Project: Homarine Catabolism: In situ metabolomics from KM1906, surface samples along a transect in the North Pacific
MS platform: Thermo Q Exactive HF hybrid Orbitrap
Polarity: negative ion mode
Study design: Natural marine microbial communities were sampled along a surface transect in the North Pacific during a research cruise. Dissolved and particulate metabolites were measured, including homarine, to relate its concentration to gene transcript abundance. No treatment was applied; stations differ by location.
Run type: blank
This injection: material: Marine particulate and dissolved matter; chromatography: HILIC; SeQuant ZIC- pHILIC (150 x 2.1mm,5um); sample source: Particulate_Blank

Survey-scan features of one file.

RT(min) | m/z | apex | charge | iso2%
8.94 | 169.833 | 1.7e5 | - | -
8.94 | 108.936 | 1.5e5 | - | -
8.94 | 135.894 | 1.3e5 | - | -
8.94 | 168.916 | 1.0e5 | - | -
8.94 | 164.839 | 9.1e4 | - | -
8.94 | 390.887 | 6.7e4 | - | -
8.95 | 182.929 | 2.7e5 | - | -
8.95 | 130.956 | 1.7e5 | - | -
8.95 | 268.878 | 1.0e5 | - | -
8.95 | 188.879 | 9.7e4 | - | -
8.95 | 70.945 | 7.5e4 | - | -
8.95 | 159.844 | 5.8e4 | - | -
8.95 | 228.806 | 5.2e4 | - | -
8.95 | 130.809 | 4.1e4 | - | -
8.95 | 190.876 | 4.1e4 | - | -
8.97 | 61.017 | 2.1e5 | - | -
8.97 | 336.899 | 1.6e5 | - | -
8.97 | 224.812 | 1.4e5 | - | -
8.97 | 144.869 | 1.3e5 | - | -
8.97 | 162.842 | 1.0e5 | - | -
8.97 | 196.064 | 8.6e4 | - | -
8.97 | 148.863 | 7.4e4 | - | -
8.97 | 161.841 | 6.5e4 | - | -
8.97 | 72.992 | 5.2e4 | - | -
8.98 | 231.904 | 1.6e5 | - | -
8.98 | 258.921 | 1.5e5 | - | -
8.98 | 146.866 | 1.3e5 | - | -
8.98 | 266.881 | 1.2e5 | - | -
8.98 | 311.912 | 1.1e5 | - | -
8.98 | 329.923 | 9.7e4 | - | -
8.98 | 222.814 | 8.6e4 | - | -
8.98 | 198.954 | 6.4e4 | - | -
8.98 | 166.927 | 5.8e4 | - | -
8.98 | 204.848 | 5.5e4 | - | -
8.98 | 154.086 | 5.2e4 | - | -
8.98 | 290.871 | 4.9e4 | - | -
8.98 | 208.843 | 4.7e4 | - | -
8.98 | 166.835 | 3.8e4 | - | -
9.00 | 134.864 | 2.3e5 | - | -
9.00 | 226.809 | 1.1e5 | - | -
9.00 | 114.919 | 9.8e4 | - | -
9.00 | 206.845 | 7.1e4 | - | -
9.00 | 233.901 | 7.1e4 | - | -
9.00 | 186.882 | 6.5e4 | - | -
9.00 | 151.039 | 4.0e4 | - | -
9.01 | 246.057 | 2.3e5 | - | -
9.01 | 184.927 | 1.1e5 | - | -
9.01 | 93.960 | 8.7e4 | - | -
9.01 | 113.923 | 5.9e4 | - | -
9.01 | 188.100 | 5.4e4 | - | -
9.03 | 211.931 | 2.2e5 | - | -
9.03 | 212.928 | 1.4e5 | - | -
9.03 | 276.932 | 7.0e4 | - | -
9.03 | 190.900 | 6.8e4 | - | -
9.03 | 72.942 | 6.4e4 | - | -
9.03 | 227.269 | 6.4e4 | - | -
9.03 | 281.249 | 6.2e4 | - | -
9.04 | 287.911 | 2.0e5 | - | -
9.04 | 170.913 | 1.0e5 | - | -
9.04 | 212.240 | 9.3e4 | - | -
9.06 | 136.862 | 1.0e5 | - | -
9.06 | 121.099 | 6.5e4 | - | -
9.06 | 227.057 | 4.8e4 | - | -
9.07 | 93.008 | 5.8e4 | - | -
9.07 | 76.958 | 4.5e4 | - | -
9.09 | 167.836 | 1.5e5 | - | -
9.09 | 290.906 | 7.2e4 | - | -
9.09 | 81.045 | 5.1e4 | - | -
9.09 | 110.035 | 4.8e4 | - | -
9.11 | 366.887 | 6.9e4 | - | -
9.11 | 135.035 | 4.0e4 | - | -
9.11 | 102.988 | 3.9e4 | - | -
9.12 | 87.008 | 5.3e4 | - | -
9.14 | 171.830 | 8.6e4 | - | -
9.15 | 134.864 | 1.2e5 | - | -
9.17 | 171.834 | 4.8e4 | - | -
9.18 | 157.051 | 7.8e4 | - | -
9.18 | 348.870 | 6.5e4 | - | -
9.18 | 133.051 | 3.9e4 | - | -
9.18 | 63.961 | 3.9e4 | - | -
9.21 | 121.099 | 1.5e5 | - | -
9.21 | 123.901 | 1.4e5 | - | -
9.21 | 346.871 | 6.7e4 | - | -
9.21 | 297.153 | 5.2e4 | - | -
9.21 | 94.963 | 5.0e4 | - | -
9.21 | 95.028 | 4.5e4 | - | -
9.23 | 125.899 | 7.2e4 | - | -
9.26 | 103.039 | 4.9e4 | - | -
9.29 | 235.953 | 2.0e5 | - | -
9.29 | 471.943 | 5.2e4 | - | -
9.30 | 167.057 | 2.2e5 | - | -
9.30 | 227.268 | 7.6e4 | - | -
9.32 | 272.883 | 1.3e5 | - | -
9.35 | 148.051 | 1.1e5 | - | -
9.35 | 93.008 | 6.2e4 | - | -
9.35 | 242.104 | 5.0e4 | - | -
9.35 | 151.039 | 4.7e4 | - | -
9.35 | 174.974 | 4.3e4 | - | -
9.35 | 123.523 | 3.8e4 | - | -
9.37 | 78.966 | 2.1e5 | - | -
